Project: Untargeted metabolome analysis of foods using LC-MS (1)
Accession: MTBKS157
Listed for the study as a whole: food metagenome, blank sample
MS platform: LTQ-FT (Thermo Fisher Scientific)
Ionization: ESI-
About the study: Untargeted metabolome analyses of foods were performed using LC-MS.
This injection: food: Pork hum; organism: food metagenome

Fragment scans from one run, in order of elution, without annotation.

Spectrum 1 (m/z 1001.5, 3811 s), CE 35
strong (>30%): 905.7 923.5
medium (5-30%): 673.6 680.5 812.6 845.6 925.5 940.6 986.5
weak (<5%): 588.3 631.7 763.8 973.7

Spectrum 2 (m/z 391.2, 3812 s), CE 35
strong (>30%): 199.2 201.1 261.2 279.2 291.2 311.4 373.2
medium (5-30%): 171.1 197.1 207.2 263.0 309.3 327.3 371.3

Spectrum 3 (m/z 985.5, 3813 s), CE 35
strong (>30%): 925.5 927.5 941.6 948.7
medium (5-30%): 437.3 487.1 569.7 652.4 884.2 889.1 923.7 926.4 939.7 949.5

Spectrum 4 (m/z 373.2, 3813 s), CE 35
strong (>30%): 263.1 293.3 355.3
medium (5-30%): 183.1 189.1 245.1 275.2 291.3
weak (<5%): 201.2 247.2

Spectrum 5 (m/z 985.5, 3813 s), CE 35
strong (>30%): 718.0 835.5 865.7 910.8 927.8 942.7 950.9 955.2 968.2 969.1
medium (5-30%): 305.0 408.8 470.0 884.7

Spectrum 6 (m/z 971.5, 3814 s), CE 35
strong (>30%): 330.7 577.8 640.4 645.6 785.3 792.2 825.9 875.0 909.5 910.4 927.7 950.5
medium (5-30%): 842.5 912.8

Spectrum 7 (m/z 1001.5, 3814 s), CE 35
strong (>30%): 923.6 937.4
medium (5-30%): 609.5 761.6 767.6 863.4 870.0 905.6 940.5 967.1 985.6
weak (<5%): 365.4 743.5 943.5

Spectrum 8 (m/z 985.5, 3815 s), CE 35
strong (>30%): 795.2 802.6 900.5 906.5 912.4 926.4 927.6 928.3 941.7 948.7 968.5
medium (5-30%): 482.8 881.4 907.7

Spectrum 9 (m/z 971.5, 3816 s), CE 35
strong (>30%): 528.4 730.0 806.7 831.3 892.7 909.3 910.8
medium (5-30%): 500.8 653.1 672.4 789.7 804.0 928.3 956.8

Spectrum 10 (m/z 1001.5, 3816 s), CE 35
strong (>30%): 923.7 940.6
medium (5-30%): 465.3 892.3 905.5 927.5 943.5 954.4 972.1 985.0 985.7
weak (<5%): 413.5 898.4 959.4

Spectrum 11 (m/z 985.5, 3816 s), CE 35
strong (>30%): 519.2 739.5 907.7 911.8 913.4 927.5 928.4 941.5 949.5 968.6 969.5
medium (5-30%): 409.5 907.0 929.7

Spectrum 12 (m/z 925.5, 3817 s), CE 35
strong (>30%): 471.4 539.6 629.5 717.5 863.5 907.5
medium (5-30%): 423.5 451.6 585.4 611.4 735.6 779.6 864.7 866.4

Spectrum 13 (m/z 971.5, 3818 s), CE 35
strong (>30%): 913.5 956.5
medium (5-30%): 611.2 707.4 791.5 884.5 888.5 901.2 909.3 910.7 911.7 917.1 928.6 936.6

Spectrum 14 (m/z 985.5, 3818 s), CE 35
strong (>30%): 334.0 803.6 810.8 849.2 912.6 924.2 926.7 927.6 937.0 942.3 943.4 950.4 968.4
medium (5-30%): 948.4

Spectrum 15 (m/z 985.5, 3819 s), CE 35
strong (>30%): 779.4 907.5 928.3 965.5 969.7
medium (5-30%): 709.4 816.0 863.9 877.7 921.3 939.7 943.6 953.8 955.9

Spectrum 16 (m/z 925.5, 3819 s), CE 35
strong (>30%): 471.4 629.6 717.4 779.5 863.6 907.5
medium (5-30%): 423.4 451.5 539.6 585.4 611.4 793.6 864.6 865.5

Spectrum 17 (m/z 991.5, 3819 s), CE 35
strong (>30%): 955.5

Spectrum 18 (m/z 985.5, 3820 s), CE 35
strong (>30%): 807.7 925.5 942.3 970.7
medium (5-30%): 642.1 678.5 711.1 876.5 907.7 911.9 923.6 929.0 951.6 973.2

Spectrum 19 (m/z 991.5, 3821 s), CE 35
strong (>30%): 955.5

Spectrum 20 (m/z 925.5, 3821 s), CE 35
strong (>30%): 471.5 539.5 629.5 863.6 907.5
medium (5-30%): 423.4 451.3 469.3 585.5 717.5 779.6 864.9 865.6 866.5

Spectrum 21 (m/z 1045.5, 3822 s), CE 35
strong (>30%): 1007.9 1009.6 1012.7
medium (5-30%): 341.3 537.0 862.1 865.4 887.3 893.6 927.0 955.9 987.3 1026.6 1027.4

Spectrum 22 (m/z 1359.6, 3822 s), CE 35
strong (>30%): 745.3 963.3 1037.1 1070.6 1273.8 1314.8 1341.6
medium (5-30%): 641.6

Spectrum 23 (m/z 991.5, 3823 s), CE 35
strong (>30%): 955.6
weak (<5%): 927.7 954.9

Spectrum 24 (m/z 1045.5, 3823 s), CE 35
strong (>30%): 947.7 1009.4 1027.6
medium (5-30%): 595.2 883.6 976.9 981.4 999.0

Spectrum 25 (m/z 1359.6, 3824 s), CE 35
strong (>30%): 648.9 831.9 1031.4 1051.4 1152.7 1273.6 1316.4 1317.1 1329.9
medium (5-30%): 940.1

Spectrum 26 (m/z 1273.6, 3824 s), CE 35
strong (>30%): 967.5 1025.6 1043.5 1085.4 1231.5
medium (5-30%): 863.4 881.5 923.4 1009.3 1061.6 1067.7 1093.4 1213.7 1255.5

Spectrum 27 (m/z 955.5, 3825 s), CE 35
strong (>30%): 471.5 472.6 539.5 540.7 550.5 629.5 630.5 747.3 748.4 810.6 893.4 894.6 937.4 938.4

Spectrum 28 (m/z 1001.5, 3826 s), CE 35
strong (>30%): 879.1 941.8 957.8
medium (5-30%): 479.2 515.6 817.7 878.3 921.7 924.5 925.3 943.7 947.8 963.6 982.6

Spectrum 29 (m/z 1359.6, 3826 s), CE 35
strong (>30%): 855.5 930.6 1271.6 1274.5 1297.7
medium (5-30%): 864.4 1152.5 1205.8 1317.5 1341.3

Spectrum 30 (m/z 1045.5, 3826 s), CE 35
strong (>30%): 971.3 1009.5
medium (5-30%): 793.3 808.6 881.6 889.3 953.3 955.2 981.2 1003.5

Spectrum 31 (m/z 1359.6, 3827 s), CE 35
strong (>30%): 1315.8 1337.9 1341.6
medium (5-30%): 688.0 863.6 985.5 1042.7 1270.8 1322.3 1342.5 1343.6

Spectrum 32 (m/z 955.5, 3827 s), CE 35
strong (>30%): 471.4 539.5 629.5 630.4 747.5 748.5 893.5 894.6 937.5 938.5
medium (5-30%): 472.5 540.5 611.3 810.5

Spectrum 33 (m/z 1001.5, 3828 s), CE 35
strong (>30%): 957.4 963.4 983.6
medium (5-30%): 550.2 631.6 657.6 817.3 882.0 924.7 941.4 961.2 965.5 979.6 982.6

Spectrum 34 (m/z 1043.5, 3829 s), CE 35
strong (>30%): 493.4 535.2 698.5 762.7 958.6 1007.7
medium (5-30%): 594.6 757.9 832.3 942.5 981.8 985.9 1001.5 1007.1

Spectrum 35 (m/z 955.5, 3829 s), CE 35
strong (>30%): 471.4 539.5 629.4 747.4 893.5 937.4
medium (5-30%): 423.5 451.4 611.4 765.5 809.5
weak (<5%): 439.4 791.3 892.2

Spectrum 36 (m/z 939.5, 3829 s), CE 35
strong (>30%): 455.5 523.5 613.5 731.5 877.6 921.5
medium (5-30%): 435.6 453.3 595.5 749.5 775.5 793.5
weak (<5%): 323.4 423.4

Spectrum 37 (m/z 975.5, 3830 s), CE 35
strong (>30%): 939.6

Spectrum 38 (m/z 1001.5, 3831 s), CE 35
strong (>30%): 495.3 793.7 835.4 941.6 957.4
medium (5-30%): 369.2 675.4 868.2 885.9 943.3 955.1 958.1 963.4 983.4

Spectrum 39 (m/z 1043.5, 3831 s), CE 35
strong (>30%): 626.0 631.6 691.4 861.5 997.4 1022.0
medium (5-30%): 641.3 657.6 687.5 763.6 983.5 995.3 1027.3

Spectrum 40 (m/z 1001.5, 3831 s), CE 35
strong (>30%): 939.6
medium (5-30%): 790.9 935.6 958.5 968.8
weak (<5%): 674.4 732.3

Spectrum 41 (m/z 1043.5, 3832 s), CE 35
strong (>30%): 895.3 948.3 1008.6
medium (5-30%): 623.0 641.8 844.5 877.5 913.3 916.4 959.7 1000.2 1006.2 1025.9

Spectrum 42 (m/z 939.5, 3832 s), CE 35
strong (>30%): 523.4 613.4 731.4 793.5 877.5 921.5
medium (5-30%): 435.4 437.3 455.5 465.3 551.5 595.4 631.5 749.6

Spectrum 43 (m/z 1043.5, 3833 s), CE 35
strong (>30%): 587.6 678.7 938.1 985.5 1007.6 1025.2
medium (5-30%): 763.5 941.2 945.5 958.3 959.0 997.6 998.6 1026.0

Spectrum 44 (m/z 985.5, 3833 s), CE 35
strong (>30%): 604.4 721.5 795.5 940.6 941.6 966.0 967.6
medium (5-30%): 472.0 499.5 676.5 793.9 809.7 839.7 963.6

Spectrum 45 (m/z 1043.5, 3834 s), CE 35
strong (>30%): 863.8 866.1 1026.2 1026.8
medium (5-30%): 730.3 751.2 776.1 962.5 982.8 983.8 985.6 986.8 1008.6 1016.8

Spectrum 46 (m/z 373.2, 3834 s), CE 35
strong (>30%): 263.1 293.3 355.2
medium (5-30%): 183.1 245.1 247.1 291.3
weak (<5%): 189.0 275.2 303.2

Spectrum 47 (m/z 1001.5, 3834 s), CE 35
strong (>30%): 922.6 939.6 943.6
medium (5-30%): 662.1 760.9 830.3 864.7 868.7 942.5 956.7 958.6 980.1
weak (<5%): 815.1

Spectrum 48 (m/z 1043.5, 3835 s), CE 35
strong (>30%): 699.4 932.7 984.9 1022.3
medium (5-30%): 701.5 729.6 798.6 959.1 1000.7 1008.8 1027.0

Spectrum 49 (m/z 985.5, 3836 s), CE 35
strong (>30%): 293.4 339.1 501.5 513.0 571.4 658.8 673.8 822.5 845.3 911.8 925.6 938.5 939.7 940.7

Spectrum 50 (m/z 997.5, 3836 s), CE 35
strong (>30%): 953.5

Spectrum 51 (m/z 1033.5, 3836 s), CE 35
strong (>30%): 511.5 534.4 618.1 625.8 953.4 973.6 975.6 995.5 1005.9
medium (5-30%): 385.9 585.3 864.6 959.3

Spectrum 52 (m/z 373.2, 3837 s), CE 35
strong (>30%): 263.2 293.3 355.3
medium (5-30%): 183.2 189.1 245.1 247.0 291.4
weak (<5%): 275.2 303.2

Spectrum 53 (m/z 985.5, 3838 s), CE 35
strong (>30%): 659.7 799.4 815.7 939.7 943.9 968.1
medium (5-30%): 523.7 819.4 861.5 905.3 923.5

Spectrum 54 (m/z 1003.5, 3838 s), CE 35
strong (>30%): 491.3 923.8 957.8 959.6 983.3
medium (5-30%): 465.2 760.3 858.5 859.6 888.2 905.5 940.6

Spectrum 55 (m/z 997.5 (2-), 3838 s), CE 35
strong (>30%): 953.5

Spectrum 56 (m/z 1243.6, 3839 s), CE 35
strong (>30%): 923.5 967.6 995.4 1009.4 1013.4 1093.5 1201.7
medium (5-30%): 871.6 889.5 907.4 949.4 1031.6 1055.5 1201.1

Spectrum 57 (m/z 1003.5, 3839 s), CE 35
strong (>30%): 924.5
medium (5-30%): 522.2 548.1 723.5 757.7 791.5 905.5 906.8 953.8 960.6 964.7 968.7 974.2 986.9

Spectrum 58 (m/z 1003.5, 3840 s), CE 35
strong (>30%): 664.5 743.6 768.5 923.8
medium (5-30%): 273.7 378.3 593.7 941.7 943.4 975.4

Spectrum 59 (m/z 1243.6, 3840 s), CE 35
strong (>30%): 967.4 995.5 1009.4 1013.5 1093.5 1201.5
medium (5-30%): 809.5 863.4 871.6 923.5 949.4 977.6 1031.7 1055.6

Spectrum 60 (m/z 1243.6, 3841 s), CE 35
strong (>30%): 967.5 968.5 995.5 1009.3 1013.5 1093.4 1201.5
medium (5-30%): 871.5 923.5 1010.3 1014.6 1055.5 1094.6 1202.6

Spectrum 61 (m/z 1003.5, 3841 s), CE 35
strong (>30%): 375.6 628.6 648.3 848.3 866.9 906.6 924.7 936.5 944.3 945.7 953.7 960.6 963.5 968.5

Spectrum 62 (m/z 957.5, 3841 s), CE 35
strong (>30%): 525.6 597.5 615.5 795.6 939.6
medium (5-30%): 437.4 457.5 633.5 733.5 751.5 895.4
weak (<5%): 481.1 553.5 777.7

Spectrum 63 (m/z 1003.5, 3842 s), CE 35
strong (>30%): 839.8 923.4 941.6 943.6 961.3 982.7
medium (5-30%): 629.5 743.5 760.6 795.4 840.5 889.5 983.7

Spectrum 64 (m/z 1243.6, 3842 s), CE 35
strong (>30%): 967.5 995.5 1009.5 1013.6 1201.6
medium (5-30%): 863.5 871.6 907.5 923.4 949.5 977.6 1031.6 1055.6 1093.5

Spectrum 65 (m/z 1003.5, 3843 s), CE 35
strong (>30%): 603.3 844.1 924.3 984.8
medium (5-30%): 801.5 842.8 974.7

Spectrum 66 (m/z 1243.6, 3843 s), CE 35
strong (>30%): 967.4 968.5 995.5 996.6 1009.3 1013.6 1055.4 1093.5 1201.4 1202.5
medium (5-30%): 863.4 923.5 1010.4 1037.7

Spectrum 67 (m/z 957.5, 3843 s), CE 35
strong (>30%): 525.4 597.4 615.5 795.5 939.5
medium (5-30%): 425.6 437.4 457.4 633.5 733.5 751.6 895.6
weak (<5%): 553.6 913.6

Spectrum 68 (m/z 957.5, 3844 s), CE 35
strong (>30%): 525.6 597.4 615.6 795.5 895.6 939.5
medium (5-30%): 437.5 457.5 481.4 733.6 751.6 777.6 895.0
weak (<5%): 809.9

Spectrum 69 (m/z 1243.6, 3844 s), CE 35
strong (>30%): 871.5 967.5 968.5 995.6 1009.5 1013.5 1055.4 1093.5 1201.5 1202.5
medium (5-30%): 923.5 924.5 1010.6 1014.5

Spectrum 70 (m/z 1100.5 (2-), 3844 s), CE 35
strong (>30%): 827.2 939.6 943.3 1082.8 1083.9
medium (5-30%): 741.5 908.6 975.8 1821.6 1824.7 1907.2 1925.0 1967.7 1978.6

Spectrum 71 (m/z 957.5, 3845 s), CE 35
strong (>30%): 525.5 526.5 597.4 615.4 795.6 939.5 940.5
medium (5-30%): 437.5 457.4 598.4 616.4 733.4 796.5 895.5

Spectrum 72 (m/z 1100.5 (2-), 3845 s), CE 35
strong (>30%): 1991.8
medium (5-30%): 615.4 805.4 821.4 898.6 1862.9 1893.2 1940.3 1951.7
weak (<5%): 1912.0 1985.6

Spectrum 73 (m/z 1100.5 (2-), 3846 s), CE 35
strong (>30%): 1989.4

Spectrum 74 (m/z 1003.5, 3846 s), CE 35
strong (>30%): 551.5 682.3 724.4 742.5 907.5 925.7 969.6 986.7
medium (5-30%): 483.5 594.4 659.4 710.5 745.7 985.8

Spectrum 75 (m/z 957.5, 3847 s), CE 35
strong (>30%): 525.5 526.4 597.5 615.5 795.6 939.5 940.5
medium (5-30%): 437.6 457.5 616.4 733.5 796.6 895.5 896.5

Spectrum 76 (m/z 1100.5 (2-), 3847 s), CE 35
strong (>30%): 1040.4 1658.3 1785.2 1937.8 1969.8
medium (5-30%): 1807.6 1909.6 1932.6 1978.9 1996.6 1999.9

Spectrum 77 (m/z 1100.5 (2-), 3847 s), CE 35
strong (>30%): 971.7
medium (5-30%): 414.8 589.4 614.2 777.5 789.5 841.4 859.7 939.7 978.6 1083.6 1872.3 1983.6 1984.4

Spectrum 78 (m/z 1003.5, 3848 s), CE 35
strong (>30%): 551.5 566.6 724.5 925.6 975.7 985.8
medium (5-30%): 386.3 562.9 585.4 591.6 633.3 699.4 737.8 812.3

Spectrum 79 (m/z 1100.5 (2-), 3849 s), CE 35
strong (>30%): 777.5 837.6 864.5 1082.6 1083.7 1910.9 1960.4 1970.1 1981.8 1989.4
medium (5-30%): 835.7 1902.5 1963.9 1977.5

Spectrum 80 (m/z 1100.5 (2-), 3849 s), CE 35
strong (>30%): 1936.5 1972.7
medium (5-30%): 1987.9

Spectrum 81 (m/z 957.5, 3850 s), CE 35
strong (>30%): 525.5 526.6 597.3 615.4 795.5 939.5 940.6
medium (5-30%): 437.4 457.4 598.5 616.4 733.4 895.5 896.5

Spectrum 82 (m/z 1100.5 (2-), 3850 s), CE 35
strong (>30%): 971.6
medium (5-30%): 689.4 767.4 787.1 849.5 939.7 972.4 982.8 1039.6 1053.3 1058.5 1973.1 1987.2 1989.5

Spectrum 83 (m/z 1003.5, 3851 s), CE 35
strong (>30%): 551.4 565.4 724.3 742.4 787.6 924.8 925.6 974.2 985.9
medium (5-30%): 386.0 540.5 756.1 764.0 966.3

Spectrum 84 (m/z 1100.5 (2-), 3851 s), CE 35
strong (>30%): 435.8 627.2 776.6 793.5 957.6 971.6 983.6 1011.4 1786.0 1882.2 1999.3
medium (5-30%): 613.8 1920.2 1929.3

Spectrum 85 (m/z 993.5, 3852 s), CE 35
strong (>30%): 957.5
medium (5-30%): 446.9 934.8 947.4 955.7
weak (<5%): 813.4 865.3 890.7

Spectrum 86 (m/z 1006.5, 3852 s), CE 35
strong (>30%): 724.4 865.8 986.3
medium (5-30%): 566.3 582.8 710.3 717.3 742.5 744.5 767.5 844.6 847.4 947.2 955.7

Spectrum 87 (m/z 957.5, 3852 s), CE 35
strong (>30%): 525.5 526.5 598.4 616.4 796.5 940.5 941.5
medium (5-30%): 438.4 458.5 527.6 615.5 734.5 797.5 896.5

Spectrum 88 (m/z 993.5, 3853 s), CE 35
strong (>30%): 311.4 373.0 511.4 530.4 726.6 728.6 833.5 957.5
medium (5-30%): 539.7 887.8 903.8 949.6

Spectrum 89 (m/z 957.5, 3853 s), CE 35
strong (>30%): 525.5 526.5 527.6 598.5 616.4 796.6 940.5 941.6
medium (5-30%): 458.5 597.4 615.4 734.5 896.5 897.5

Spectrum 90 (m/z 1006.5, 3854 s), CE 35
strong (>30%): 385.9 551.4 588.3 595.4 710.6 724.5 725.4 769.4 776.2 865.8 908.6 957.4 986.0
medium (5-30%): 858.3

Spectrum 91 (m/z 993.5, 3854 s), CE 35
strong (>30%): 957.6
medium (5-30%): 958.8
weak (<5%): 353.4
